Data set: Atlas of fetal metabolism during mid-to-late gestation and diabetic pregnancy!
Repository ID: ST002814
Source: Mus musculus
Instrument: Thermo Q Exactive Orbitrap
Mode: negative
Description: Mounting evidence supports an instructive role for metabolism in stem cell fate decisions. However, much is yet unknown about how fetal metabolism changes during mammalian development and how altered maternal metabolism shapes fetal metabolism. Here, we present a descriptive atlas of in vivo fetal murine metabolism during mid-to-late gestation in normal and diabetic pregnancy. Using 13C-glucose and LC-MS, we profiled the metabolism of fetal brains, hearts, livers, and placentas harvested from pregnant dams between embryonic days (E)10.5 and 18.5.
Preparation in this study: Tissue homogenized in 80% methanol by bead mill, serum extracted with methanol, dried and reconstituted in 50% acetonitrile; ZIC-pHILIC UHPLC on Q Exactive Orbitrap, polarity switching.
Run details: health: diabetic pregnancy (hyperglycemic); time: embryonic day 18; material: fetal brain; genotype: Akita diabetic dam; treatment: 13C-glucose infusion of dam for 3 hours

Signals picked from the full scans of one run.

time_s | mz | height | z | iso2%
371 | 334.9907 | 1.3e5 | - | -
371 | 295.0834 | 1.2e5 | - | -
371 | 239.0029 | 1.2e5 | - | -
371 | 134.9864 | 1.1e5 | - | -
371 | 316.9801 | 7.9e4 | - | -
371 | 522.2440 | 5.8e4 | - | -
371 | 369.0976 | 5.2e4 | - | -
371 | 167.0121 | 4.7e4 | - | -
371 | 180.0006 | 4.7e4 | - | -
371 | 120.0652 | 4.5e4 | - | -
371 | 520.2647 | 3.9e4 | - | -
371 | 180.0932 | 3.5e4 | - | -
371 | 333.9945 | 3.2e4 | - | -
371 | 294.0872 | 3.2e4 | - | -
371 | 238.0065 | 3.0e4 | - | -
371 | 552.2581 | 2.9e4 | - | -
371 | 114.0183 | 2.8e4 | - | -
371 | 324.0563 | 2.7e4 | - | -
371 | 129.0029 | 2.7e4 | - | -
371 | 283.0679 | 2.2e4 | - | -
371 | 174.0761 | 2.0e4 | - | -
371 | 162.0395 | 1.7e4 | - | -
371 | 160.9482 | 1.4e4 | - | -
374 | 309.0457 | 1.3e5 | 1 | -
374 | 326.0721 | 7.3e4 | - | -
374 | 339.1915 | 7.0e4 | - | -
374 | 363.1530 | 6.1e4 | - | -
374 | 290.0876 | 4.3e4 | - | -
374 | 279.0522 | 3.6e4 | - | -
374 | 330.0661 | 3.1e4 | - | -
374 | 331.0698 | 3.0e4 | - | -
374 | 338.0031 | 2.5e4 | - | -
374 | 271.0674 | 2.2e4 | - | -
374 | 361.1736 | 2.2e4 | - | -
374 | 232.0929 | 2.1e4 | - | -
374 | 166.0301 | 2.0e4 | - | -
374 | 86.0233 | 1.6e4 | - | -
377 | 220.1181 | 1.7e5 | - | -
377 | 135.0698 | 1.2e5 | - | -
377 | 158.1174 | 9.0e4 | - | -
377 | 99.0438 | 7.1e4 | - | -
377 | 134.9884 | 6.5e4 | - | -
377 | 356.0649 | 5.7e4 | - | -
377 | 135.0340 | 5.6e4 | - | -
377 | 327.1586 | 4.5e4 | - | -
377 | 362.1017 | 3.5e4 | - | -
377 | 160.0966 | 3.3e4 | - | -
377 | 203.1029 | 3.0e4 | - | -
377 | 135.0356 | 2.3e4 | - | -
377 | 193.0708 | 2.2e4 | - | -
377 | 159.0399 | 2.1e4 | - | -
377 | 364.0514 | 2.0e4 | - | -
377 | 184.9684 | 1.6e4 | - | -
380 | 73.0281 | 8.4e4 | - | -
380 | 252.0653 | 8.0e4 | - | -
380 | 245.1136 | 6.6e4 | - | -
380 | 360.1295 | 6.5e4 | - | -
380 | 141.0155 | 6.3e4 | - | -
380 | 365.1192 | 6.0e4 | - | -
380 | 345.1031 | 5.5e4 | - | -
380 | 342.1186 | 4.6e4 | - | -
380 | 347.1090 | 4.5e4 | - | -
380 | 185.0057 | 4.3e4 | - | -
380 | 184.9863 | 3.5e4 | - | -
380 | 347.0576 | 3.2e4 | - | -
380 | 206.1021 | 2.6e4 | - | -
380 | 236.0768 | 2.6e4 | - | -
380 | 175.0237 | 2.3e4 | - | -
380 | 178.1075 | 2.2e4 | - | -
380 | 287.0645 | 2.1e4 | - | -
380 | 137.9853 | 1.8e4 | - | -
380 | 220.1461 | 1.7e4 | - | -
380 | 182.9764 | 1.6e4 | - | -
380 | 160.0239 | 1.5e4 | - | -
384 | 383.1130 | 1.1e5 | - | -
384 | 103.0023 | 1.1e5 | - | -
384 | 182.9910 | 1.0e5 | - | -
384 | 135.0460 | 9.2e4 | - | -
384 | 211.0384 | 5.6e4 | - | -
384 | 353.1557 | 5.5e4 | - | -
384 | 191.0479 | 4.4e4 | - | -
384 | 347.0248 | 4.3e4 | - | -
384 | 318.1027 | 3.7e4 | - | -
384 | 184.9882 | 3.4e4 | - | -
384 | 321.1127 | 3.2e4 | - | -
384 | 94.9902 | 2.9e4 | - | -
384 | 479.0781 | 2.6e4 | - | -
384 | 195.0739 | 2.2e4 | - | -
384 | 166.0767 | 2.1e4 | - | -
384 | 144.1017 | 2.1e4 | - | -
384 | 193.0344 | 1.9e4 | - | -
384 | 360.0102 | 1.8e4 | - | -
384 | 175.0608 | 1.7e4 | - | -
387 | 367.1042 | 1.1e5 | 1 | -
387 | 115.0022 | 9.1e4 | - | -
387 | 283.0293 | 7.8e4 | - | -
387 | 361.0063 | 7.4e4 | - | -
387 | 152.9945 | 5.1e4 | - | -
387 | 153.0155 | 4.7e4 | - | -
387 | 355.0511 | 4.5e4 | - | -
387 | 242.0509 | 4.2e4 | - | -
387 | 353.0720 | 3.9e4 | - | -
387 | 129.0335 | 3.3e4 | - | -
387 | 389.0931 | 2.7e4 | - | -
387 | 326.0881 | 2.7e4 | - | -
387 | 182.0651 | 2.5e4 | - | -
387 | 173.0809 | 2.5e4 | - | -
387 | 135.0067 | 2.4e4 | - | -
387 | 185.0751 | 2.3e4 | - | -
387 | 282.0331 | 2.1e4 | - | -
387 | 329.0986 | 2.0e4 | - | -
387 | 114.0264 | 1.8e4 | - | -
387 | 345.0666 | 1.7e4 | - | -
387 | 208.0454 | 1.4e4 | - | -
387 | 94.9824 | 1.4e4 | - | -
390 | 437.0691 | 8.7e4 | - | -
390 | 322.0818 | 6.5e4 | - | -
390 | 325.0404 | 6.3e4 | - | -
390 | 154.0165 | 5.9e4 | - | -
390 | 455.0796 | 5.1e4 | - | -
390 | 135.0438 | 4.6e4 | - | -
390 | 341.0366 | 4.4e4 | - | -
390 | 347.0838 | 3.8e4 | - | -
390 | 403.0274 | 3.6e4 | - | -
390 | 197.0212 | 3.1e4 | - | -
390 | 168.0173 | 3.0e4 | - | -
390 | 157.0105 | 2.5e4 | - | -
390 | 238.0497 | 2.3e4 | - | -
390 | 390.1424 | 2.3e4 | - | -
390 | 374.0582 | 2.0e4 | - | -
390 | 340.9852 | 1.9e4 | - | -
390 | 253.0924 | 1.9e4 | - | -
390 | 398.0565 | 1.9e4 | - | -
390 | 194.9904 | 1.8e4 | - | -
390 | 384.0965 | 1.7e4 | - | -
390 | 182.9794 | 1.7e4 | - | -
390 | 188.9383 | 1.5e4 | - | -
390 | 113.0594 | 1.2e4 | - | -
393 | 307.0665 | 1.5e5 | 1 | -
393 | 377.0578 | 7.5e4 | - | -
393 | 357.0317 | 6.8e4 | - | -
393 | 182.9550 | 6.8e4 | - | -
393 | 413.0707 | 6.0e4 | - | -
393 | 267.0247 | 5.8e4 | - | -
393 | 165.0329 | 3.7e4 | - | -
393 | 435.0534 | 3.0e4 | - | -
393 | 94.9549 | 2.7e4 | - | -
393 | 400.0907 | 2.1e4 | - | -
393 | 166.9622 | 2.0e4 | - | -
393 | 134.9598 | 2.0e4 | - | -
393 | 125.0343 | 2.0e4 | - | -
393 | 156.9420 | 1.9e4 | - | -
393 | 161.0556 | 1.6e4 | - | -
393 | 140.9642 | 1.3e4 | - | -
396 | 271.9594 | 6.5e4 | - | -
396 | 257.0773 | 5.8e4 | - | -
396 | 227.1027 | 4.7e4 | - | -
396 | 246.9466 | 4.5e4 | - | -
396 | 203.0525 | 4.0e4 | - | -
396 | 263.9897 | 2.1e4 | - | -
396 | 284.1247 | 1.7e4 | - | -
399 | 78.9175 | 1.8e5 | - | -
399 | 252.8835 | 8.6e4 | - | -
399 | 254.8815 | 8.3e4 | - | -
399 | 269.9614 | 7.1e4 | - | -
399 | 142.9159 | 6.6e4 | - | -
399 | 252.9349 | 6.4e4 | - | -
399 | 254.9326 | 6.1e4 | - | -
399 | 140.9180 | 5.9e4 | - | -
399 | 248.9447 | 4.7e4 | - | -
399 | 205.0367 | 4.6e4 | - | -
399 | 303.0012 | 4.3e4 | - | -
399 | 411.0816 | 4.2e4 | - | -
399 | 170.8322 | 3.5e4 | - | -
399 | 333.0683 | 3.4e4 | - | -
399 | 239.1143 | 3.4e4 | - | -
399 | 167.0435 | 2.8e4 | - | -
399 | 268.9297 | 2.4e4 | - | -
399 | 328.9244 | 1.5e4 | - | -
403 | 320.0914 | 1.5e5 | - | -
403 | 255.8217 | 6.7e4 | - | -
403 | 257.8185 | 6.1e4 | - | -
403 | 132.8665 | 6.0e4 | - | -
403 | 160.8407 | 5.7e4 | - | -
403 | 162.8378 | 5.4e4 | - | -
403 | 239.0295 | 5.0e4 | - | -
403 | 96.9935 | 4.7e4 | - | -
403 | 312.9078 | 3.7e4 | - | -
403 | 282.1190 | 3.6e4 | - | -
406 | 347.1022 | 1.9e5 | - | -
406 | 285.0449 | 1.4e5 | - | -
406 | 325.0940 | 1.4e5 | - | -
406 | 92.9266 | 9.9e4 | - | -
406 | 227.0346 | 9.1e4 | - | -
406 | 174.0396 | 9.0e4 | - | -
406 | 269.0154 | 7.5e4 | - | -
406 | 293.0541 | 7.3e4 | - | -
406 | 184.0808 | 7.0e4 | - | -
406 | 355.1044 | 6.0e4 | - | -
406 | 357.0667 | 6.0e4 | - | -
406 | 267.0176 | 5.7e4 | - | -
406 | 338.0617 | 5.7e4 | - | -
406 | 304.0155 | 5.2e4 | - | -
406 | 317.1082 | 4.6e4 | - | -
406 | 306.0122 | 4.1e4 | - | -
406 | 324.0973 | 3.8e4 | - | -
406 | 190.0501 | 3.6e4 | - | -
406 | 291.0651 | 3.2e4 | - | -
406 | 331.1143 | 3.2e4 | - | -
406 | 284.0485 | 3.1e4 | - | -
409 | 220.0573 | 1.7e5 | 1 | 33
409 | 286.0695 | 1.6e5 | 1 | 33
409 | 253.1027 | 1.5e5 | - | -
409 | 381.0837 | 1.1e5 | - | -
409 | 377.1558 | 1.1e5 | - | -
409 | 283.1133 | 9.7e4 | - | -
409 | 363.0218 | 9.1e4 | - | -
409 | 327.0859 | 8.8e4 | - | -
409 | 94.9237 | 8.3e4 | - | -
409 | 370.1394 | 7.8e4 | - | -
409 | 288.9923 | 7.1e4 | - | -
409 | 373.0980 | 6.7e4 | - | -
409 | 222.0646 | 6.3e4 | - | -
409 | 290.9902 | 6.0e4 | - | -
409 | 362.0265 | 5.3e4 | - | -
409 | 274.1768 | 5.2e4 | - | -
409 | 196.0640 | 4.8e4 | - | -
409 | 96.9580 | 4.6e4 | - | -
409 | 316.0795 | 4.4e4 | - | -
409 | 186.0874 | 4.2e4 | - | -
409 | 442.1211 | 4.2e4 | - | -
409 | 255.1095 | 4.1e4 | - | -
409 | 132.0652 | 4.0e4 | - | -
409 | 572.0786 | 3.8e4 | - | -
409 | 288.9086 | 3.5e4 | - | -
409 | 229.0320 | 3.1e4 | - | -
409 | 211.0826 | 2.6e4 | - | -
412 | 290.0877 | 2.0e5 | - | -
412 | 195.0093 | 1.9e5 | - | -
412 | 308.1146 | 1.9e5 | - | -
412 | 319.0026 | 1.5e5 | - | -
412 | 321.0006 | 1.4e5 | - | -
412 | 244.0223 | 1.4e5 | - | -
412 | 249.0562 | 1.3e5 | - | -
412 | 326.0641 | 1.2e5 | - | -
412 | 344.0740 | 1.2e5 | - | -
412 | 118.0446 | 1.1e5 | - | -
412 | 160.0602 | 1.0e5 | - | -
412 | 311.1081 | 9.6e4 | - | -
412 | 114.0295 | 9.2e4 | - | -
412 | 295.0547 | 8.9e4 | - | -
412 | 245.0064 | 8.2e4 | - | -
412 | 305.0443 | 7.9e4 | - | -
412 | 250.0499 | 7.6e4 | - | -
412 | 348.0865 | 7.4e4 | - | -
412 | 306.1495 | 7.1e4 | - | -
412 | 286.9115 | 7.0e4 | - | -
412 | 472.1299 | 6.9e4 | - | -
412 | 292.0896 | 6.5e4 | - | -
412 | 366.0567 | 6.3e4 | - | -
412 | 209.9331 | 5.5e4 | - | -
412 | 259.1228 | 5.4e4 | - | -
412 | 289.0793 | 5.0e4 | - | -
412 | 418.1111 | 4.9e4 | - | -
412 | 285.1199 | 4.7e4 | - | -
412 | 399.1301 | 4.6e4 | - | -
412 | 214.0480 | 4.3e4 | - | -
412 | 401.0925 | 4.2e4 | - | -
412 | 171.0764 | 4.0e4 | - | -
412 | 238.9601 | 3.9e4 | - | -
412 | 251.0532 | 3.7e4 | - | -
412 | 191.0661 | 3.7e4 | - | -
412 | 162.0669 | 3.4e4 | - | -
412 | 134.8636 | 3.4e4 | - | -
412 | 519.1852 | 3.3e4 | - | -
415 | 74.0233 | 1.7e5 | - | -
415 | 134.8933 | 1.7e5 | - | -
415 | 178.0054 | 1.3e5 | - | -
415 | 226.9587 | 1.2e5 | - | -
415 | 209.0657 | 1.1e5 | - | -
415 | 429.1401 | 1.1e5 | - | -
415 | 292.0157 | 1.1e5 | - | -
415 | 182.9353 | 1.1e5 | - | -
415 | 227.0074 | 9.1e4 | - | -
415 | 384.1183 | 7.2e4 | - | -
415 | 250.0597 | 6.6e4 | - | -
415 | 118.0532 | 6.5e4 | - | -
415 | 279.0573 | 6.1e4 | - | -
415 | 266.9999 | 5.8e4 | - | -
415 | 190.9894 | 5.7e4 | - | -
415 | 158.0424 | 5.3e4 | - | -
415 | 136.8902 | 5.2e4 | - | -
415 | 246.0193 | 5.1e4 | - | -
415 | 318.0119 | 4.9e4 | - | -
415 | 344.1091 | 4.8e4 | - | -
415 | 391.1350 | 4.4e4 | - | -
415 | 228.9549 | 4.0e4 | - | -
415 | 118.0553 | 4.0e4 | - | -
415 | 174.0073 | 3.6e4 | - | -
415 | 227.0416 | 2.8e4 | - | -
418 | 431.1031 | 1.9e5 | - | -
418 | 115.0022 | 1.9e5 | - | -
418 | 195.0198 | 1.6e5 | - | -
418 | 72.0077 | 1.6e5 | - | -
418 | 276.0944 | 1.5e5 | - | -
418 | 144.0050 | 1.4e5 | - | -
418 | 300.0849 | 1.2e5 | - | -
418 | 328.1241 | 1.1e5 | - | -
418 | 299.0240 | 9.9e4 | - | -
418 | 278.0631 | 9.5e4 | - | -
418 | 449.1137 | 9.5e4 | - | -
418 | 322.0940 | 9.4e4 | - | -
418 | 214.9953 | 9.4e4 | - | -
418 | 227.0852 | 8.5e4 | - | -
418 | 329.1380 | 8.5e4 | - | -
418 | 366.1203 | 8.1e4 | - | -
418 | 399.0939 | 8.0e4 | - | -
418 | 429.0874 | 7.6e4 | - | -
418 | 226.9863 | 7.4e4 | - | -
418 | 288.1196 | 7.3e4 | - | -
418 | 368.1238 | 6.7e4 | - | -
418 | 281.0734 | 6.6e4 | - | -
418 | 265.0019 | 5.5e4 | - | -
418 | 119.0467 | 5.3e4 | - | -
418 | 391.1089 | 5.3e4 | - | -
418 | 279.0663 | 5.2e4 | - | -
418 | 229.0826 | 4.7e4 | - | -
418 | 405.1245 | 4.7e4 | - | -
418 | 343.0501 | 3.8e4 | - | -
421 | 375.1138 | 1.9e5 | 1 | -
421 | 118.0150 | 1.9e5 | - | -
421 | 369.1200 | 1.9e5 | 1 | -
421 | 219.0359 | 1.7e5 | - | -
421 | 270.1285 | 1.6e5 | - | -
421 | 220.0391 | 1.5e5 | - | -
421 | 309.0933 | 1.3e5 | - | -
421 | 414.1385 | 1.2e5 | - | -
421 | 375.1401 | 1.1e5 | - | -
421 | 443.1202 | 1.0e5 | - | -
421 | 201.0701 | 8.6e4 | - | -
421 | 184.0603 | 8.1e4 | - | -
421 | 144.0653 | 6.3e4 | - | -
421 | 198.0601 | 5.8e4 | - | -
421 | 228.0633 | 4.7e4 | - | -
421 | 487.1466 | 4.3e4 | - | -
421 | 207.0331 | 4.2e4 | - | -
421 | 72.9917 | 2.9e4 | - | -
424 | 301.1236 | 2.0e5 | - | -
424 | 195.1214 | 1.5e5 | - | -
424 | 306.0988 | 1.2e5 | - | -
424 | 381.0716 | 1.0e5 | - | -
424 | 303.1305 | 9.4e4 | - | -
424 | 195.0574 | 9.4e4 | - | -
424 | 222.0457 | 8.9e4 | - | -
424 | 134.0443 | 8.0e4 | - | -
424 | 381.1335 | 7.5e4 | - | -
424 | 177.0394 | 6.7e4 | - | -
424 | 130.0132 | 5.9e4 | - | -
424 | 442.1782 | 5.9e4 | - | -
424 | 312.1198 | 4.9e4 | - | -
424 | 389.0930 | 4.8e4 | - | -
424 | 328.1158 | 4.7e4 | - | -
424 | 369.0666 | 4.5e4 | - | -
424 | 353.0718 | 4.5e4 | - | -
424 | 302.0723 | 4.2e4 | - | -
427 | 282.0508 | 2.1e5 | - | -
427 | 436.1577 | 1.7e5 | - | -
427 | 226.0477 | 1.6e5 | - | -
427 | 433.1450 | 1.5e5 | - | -
427 | 299.1008 | 1.4e5 | - | -
427 | 256.0490 | 1.4e5 | - | -
427 | 382.1024 | 1.1e5 | - | -
427 | 426.1289 | 1.0e5 | - | -
427 | 310.1140 | 9.8e4 | - | -
427 | 359.1188 | 9.3e4 | - | -
427 | 282.0645 | 8.7e4 | - | -
427 | 306.0857 | 7.8e4 | - | -
427 | 433.1117 | 7.4e4 | - | -
427 | 297.9722 | 6.7e4 | - | -
427 | 388.1239 | 5.3e4 | - | -
427 | 316.1159 | 5.0e4 | - | -
427 | 397.0781 | 4.6e4 | - | -
427 | 323.0783 | 3.3e4 | - | -
430 | 231.0978 | 1.7e5 | - | -
430 | 379.1446 | 1.3e5 | - | -
430 | 370.1139 | 1.2e5 | 1 | -
430 | 242.0509 | 9.8e4 | - | -
430 | 152.9945 | 7.2e4 | - | -
430 | 353.0883 | 6.9e4 | - | -
430 | 78.9573 | 6.3e4 | - | -
430 | 302.1001 | 6.1e4 | - | -
430 | 88.0026 | 5.2e4 | - | -
430 | 248.0710 | 4.6e4 | - | -
433 | 294.0281 | 1.7e5 | - | -
433 | 372.1295 | 1.7e5 | - | -
433 | 407.0791 | 5.7e4 | - | -
433 | 417.1866 | 4.0e4 | - | -
436 | 123.0472 | 1.9e5 | - | -
436 | 309.0865 | 1.7e5 | - | -
436 | 88.0477 | 1.3e5 | - | -
